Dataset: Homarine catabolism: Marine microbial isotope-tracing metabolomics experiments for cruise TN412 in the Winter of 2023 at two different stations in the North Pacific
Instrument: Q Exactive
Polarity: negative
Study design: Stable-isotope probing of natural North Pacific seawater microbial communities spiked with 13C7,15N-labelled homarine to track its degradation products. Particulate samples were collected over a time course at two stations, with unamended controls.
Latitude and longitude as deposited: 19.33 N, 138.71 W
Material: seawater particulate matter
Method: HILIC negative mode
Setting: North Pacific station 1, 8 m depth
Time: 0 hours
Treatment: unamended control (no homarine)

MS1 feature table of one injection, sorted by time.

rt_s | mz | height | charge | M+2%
569 | 252.884 | 5.2e4 | - | -
569 | 153.066 | 4.7e4 | - | -
570 | 218.896 | 7.8e4 | - | -
570 | 92.013 | 7.3e4 | - | -
570 | 103.029 | 6.5e4 | - | -
571 | 119.060 | 2.5e5 | - | -
571 | 101.060 | 1.8e5 | - | -
571 | 172.051 | 8.3e4 | - | -
571 | 61.036 | 8.2e4 | - | -
571 | 107.060 | 5.9e4 | - | -
572 | 202.820 | 1.2e5 | - | -
572 | 115.014 | 8.2e4 | - | -
572 | 61.010 | 5.3e4 | - | -
573 | 256.816 | 7.5e4 | - | -
573 | 226.073 | 6.3e4 | - | -
574 | 142.040 | 1.5e5 | - | -
574 | 162.840 | 1.2e5 | - | -
574 | 265.922 | 8.8e4 | - | -
575 | 108.044 | 8.1e4 | - | -
575 | 135.019 | 7.3e4 | - | -
575 | 121.028 | 7.3e4 | - | -
575 | 292.005 | 6.9e4 | - | -
575 | 136.909 | 6.8e4 | - | -
576 | 113.035 | 1.4e5 | - | -
576 | 159.031 | 1.1e5 | - | -
576 | 112.051 | 4.6e4 | - | -
577 | 61.017 | 2.6e5 | - | -
577 | 61.017 | 2.3e5 | - | -
577 | 320.729 | 1.3e5 | - | -
577 | 180.842 | 1.3e5 | - | -
577 | 348.707 | 9.7e4 | - | -
577 | 80.902 | 8.5e4 | - | -
578 | 61.115 | 1.9e5 | - | -
578 | 261.742 | 1.6e5 | - | -
578 | 61.998 | 1.4e5 | - | -
578 | 61.004 | 1.3e5 | - | -
578 | 260.811 | 1.2e5 | - | -
578 | 226.054 | 9.2e4 | - | -
579 | 61.001 | 5.3e5 | - | -
579 | 200.823 | 1.9e5 | - | -
579 | 139.050 | 1.4e5 | - | -
579 | 214.081 | 1.4e5 | - | -
579 | 123.019 | 1.4e5 | - | -
579 | 322.727 | 1.3e5 | - | -
579 | 80.929 | 1.2e5 | - | -
579 | 177.869 | 1.1e5 | - | -
579 | 305.680 | 1.0e5 | - | -
579 | 78.931 | 9.4e4 | - | -
579 | 155.001 | 9.0e4 | - | -
579 | 78.905 | 9.0e4 | - | -
579 | 176.057 | 8.1e4 | - | -
579 | 72.992 | 7.1e4 | - | -
579 | 116.034 | 5.9e4 | - | -
580 | 93.008 | 4.0e5 | - | -
580 | 160.051 | 3.1e5 | - | -
580 | 161.046 | 2.8e5 | - | -
580 | 125.035 | 2.5e5 | - | -
580 | 119.024 | 2.5e5 | - | -
580 | 202.073 | 2.5e5 | - | -
580 | 140.046 | 2.0e5 | - | -
580 | 188.057 | 2.0e5 | - | -
580 | 92.032 | 1.8e5 | - | -
580 | 228.089 | 1.6e5 | - | -
580 | 238.994 | 1.3e5 | - | -
580 | 191.057 | 1.1e5 | - | -
580 | 172.070 | 1.1e5 | - | -
580 | 290.007 | 1.1e5 | - | -
580 | 119.035 | 1.1e5 | - | -
580 | 155.036 | 1.0e5 | - | -
580 | 157.123 | 1.0e5 | - | -
580 | 240.992 | 8.5e4 | - | -
580 | 123.030 | 8.4e4 | - | -
580 | 108.032 | 6.6e4 | - | -
580 | 119.043 | 5.9e4 | - | -
581 | 87.044 | 3.2e5 | - | -
581 | 160.842 | 2.7e5 | - | -
581 | 115.075 | 1.8e5 | - | -
581 | 227.105 | 9.0e4 | - | -
581 | 448.557 | 8.6e4 | - | -
581 | 149.082 | 8.1e4 | - | -
581 | 151.039 | 7.2e4 | - | -
581 | 300.685 | 2.8e5 | - | -
581 | 268.732 | 1.9e5 | - | -
581 | 107.037 | 1.8e5 | - | -
581 | 147.030 | 1.5e5 | - | -
581 | 158.844 | 1.4e5 | - | -
581 | 307.679 | 9.8e4 | - | -
581 | 119.048 | 8.8e4 | - | -
581 | 185.046 | 8.7e4 | - | -
581 | 162.030 | 6.6e4 | - | -
581 | 218.105 | 5.8e4 | - | -
582 | 373.607 | 5.3e5 | - | -
582 | 296.687 | 4.9e5 | - | -
582 | 377.603 | 4.6e5 | - | -
582 | 298.685 | 2.2e5 | - | -
582 | 292.691 | 1.9e5 | - | -
583 | 201.078 | 2.2e5 | - | -
583 | 258.814 | 1.3e5 | - | -
583 | 428.633 | 8.6e4 | - | -
583 | 61.027 | 8.6e4 | - | -
